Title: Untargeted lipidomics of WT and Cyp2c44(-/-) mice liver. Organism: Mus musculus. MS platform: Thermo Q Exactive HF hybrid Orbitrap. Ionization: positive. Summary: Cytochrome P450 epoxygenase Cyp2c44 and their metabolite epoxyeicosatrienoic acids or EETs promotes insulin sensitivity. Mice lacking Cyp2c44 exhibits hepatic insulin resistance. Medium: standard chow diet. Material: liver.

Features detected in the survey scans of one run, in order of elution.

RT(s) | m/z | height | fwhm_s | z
390 | 458.347 | 4.1e6 | 4 | 1
390 | 369.240 | 4.1e6 | 4 | -
390 | 844.536 | 4.0e6 | 5 | 1
390 | 397.367 | 3.9e6 | 3 | -
390 | 676.419 | 3.7e6 | 4 | -
390 | 898.582 | 3.6e6 | 5 | 1
390 | 683.545 | 3.4e6 | 4 | 1
390 | 680.451 | 3.3e6 | 4 | 1
390 | 666.471 | 3.2e6 | 3 | -
390 | 886.547 | 3.1e6 | 5 | 1
390 | 514.446 | 2.9e6 | 5 | 1
390 | 714.472 | 2.4e6 | 5 | -
390 | 481.313 | 2.3e6 | 4 | -
390 | 313.274 | 2.3e6 | 4 | -
390 | 928.557 | 2.2e6 | 4 | 1
390 | 606.377 | 2.1e6 | 3 | -
390 | 612.367 | 1.8e6 | 3 | -
390 | 772.476 | 1.8e6 | 5 | -
390 | 802.525 | 1.7e6 | 4 | -
390 | 912.562 | 1.6e6 | 6 | 1
390 | 684.426 | 1.6e6 | 3 | -
390 | 467.410 | 1.5e6 | 6 | -
390 | 441.321 | 1.4e6 | 3 | -
390 | 586.505 | 1.1e6 | 7 | -
390 | 542.441 | 1.0e6 | 7 | -
390 | 465.405 | 9.9e5 | 4 | -
390 | 568.458 | 9.6e5 | 9 | -
390 | 834.530 | 9.6e5 | 5 | -
390 | 600.484 | 9.3e5 | 9 | -
390 | 670.526 | 9.0e5 | 7 | -
391 | 856.571 | 9.7e6 | 4 | 1
391 | 644.393 | 9.2e6 | 5 | 1
391 | 828.540 | 8.7e6 | 5 | 1
391 | 846.551 | 8.3e6 | 7 | 1
391 | 748.513 | 6.7e6 | 4 | 1
391 | 694.466 | 6.1e6 | 4 | 1
391 | 806.554 | 6.0e6 | 4 | 1
391 | 848.566 | 5.3e6 | 4 | 1
391 | 496.339 | 5.3e6 | 5 | 1
391 | 437.287 | 5.1e6 | 4 | 1
391 | 700.456 | 5.0e6 | 6 | 1
391 | 828.503 | 4.9e6 | 4 | 1
391 | 838.561 | 4.8e6 | 6 | 1
391 | 836.545 | 4.6e6 | 6 | 1
391 | 738.469 | 4.6e6 | 3 | 1
391 | 934.530 | 4.3e6 | 4 | 1
391 | 862.552 | 4.3e6 | 4 | 1
391 | 810.493 | 4.0e6 | 4 | 1
391 | 962.561 | 4.0e6 | 6 | 1
391 | 880.565 | 3.5e6 | 6 | 1
391 | 298.274 | 3.5e6 | 5 | -
391 | 868.535 | 3.4e6 | 7 | 1
391 | 860.494 | 3.3e6 | 5 | 1
391 | 930.572 | 3.3e6 | 4 | 1
391 | 285.221 | 3.1e6 | 4 | -
391 | 524.467 | 3.1e6 | 4 | -
391 | 554.478 | 3.0e6 | 11 | 1
391 | 632.394 | 2.9e6 | 3 | -
391 | 760.478 | 2.7e6 | 3 | -
391 | 826.526 | 2.6e6 | 6 | 1
391 | 370.295 | 2.5e6 | 4 | -
391 | 572.489 | 2.3e6 | 4 | 1
391 | 786.530 | 2.3e6 | 4 | 1
391 | 716.413 | 2.3e6 | 6 | -
391 | 890.579 | 2.1e6 | 4 | -
391 | 570.474 | 2.1e6 | 6 | -
391 | 888.562 | 2.1e6 | 4 | -
391 | 479.409 | 2.1e6 | 8 | -
391 | 884.528 | 2.0e6 | 6 | 1
391 | 836.501 | 2.0e6 | 4 | -
391 | 894.545 | 2.0e6 | 6 | 1
391 | 594.377 | 1.9e6 | 4 | -
391 | 822.589 | 1.9e6 | 5 | 1
391 | 542.478 | 1.8e6 | 6 | -
391 | 732.482 | 1.8e6 | 6 | -
391 | 920.515 | 1.8e6 | 4 | -
391 | 584.489 | 1.8e6 | 4 | -
391 | 772.514 | 1.8e6 | 6 | -
391 | 794.498 | 1.7e6 | 6 | -
391 | 458.420 | 1.7e6 | 4 | -
391 | 540.462 | 1.7e6 | 26 | -
391 | 914.578 | 1.7e6 | 5 | -
391 | 818.535 | 1.7e6 | 4 | -
391 | 716.450 | 1.6e6 | 6 | -
391 | 628.516 | 1.6e6 | 6 | -
391 | 592.398 | 1.6e6 | 3 | -
391 | 598.505 | 1.5e6 | 10 | -
391 | 349.273 | 1.5e6 | 3 | -
391 | 586.469 | 1.5e6 | 6 | -
391 | 614.500 | 1.4e6 | 6 | -
391 | 575.429 | 1.4e6 | 4 | -
391 | 300.290 | 1.4e6 | 6 | -
391 | 477.392 | 1.4e6 | 6 | -
391 | 460.364 | 1.4e6 | 4 | -
391 | 526.447 | 1.3e6 | 6 | -
391 | 842.519 | 1.3e6 | 3 | -
391 | 428.337 | 1.3e6 | 5 | -
391 | 486.415 | 1.3e6 | 7 | -
391 | 478.353 | 1.3e6 | 8 | -
391 | 512.430 | 1.3e6 | 11 | -
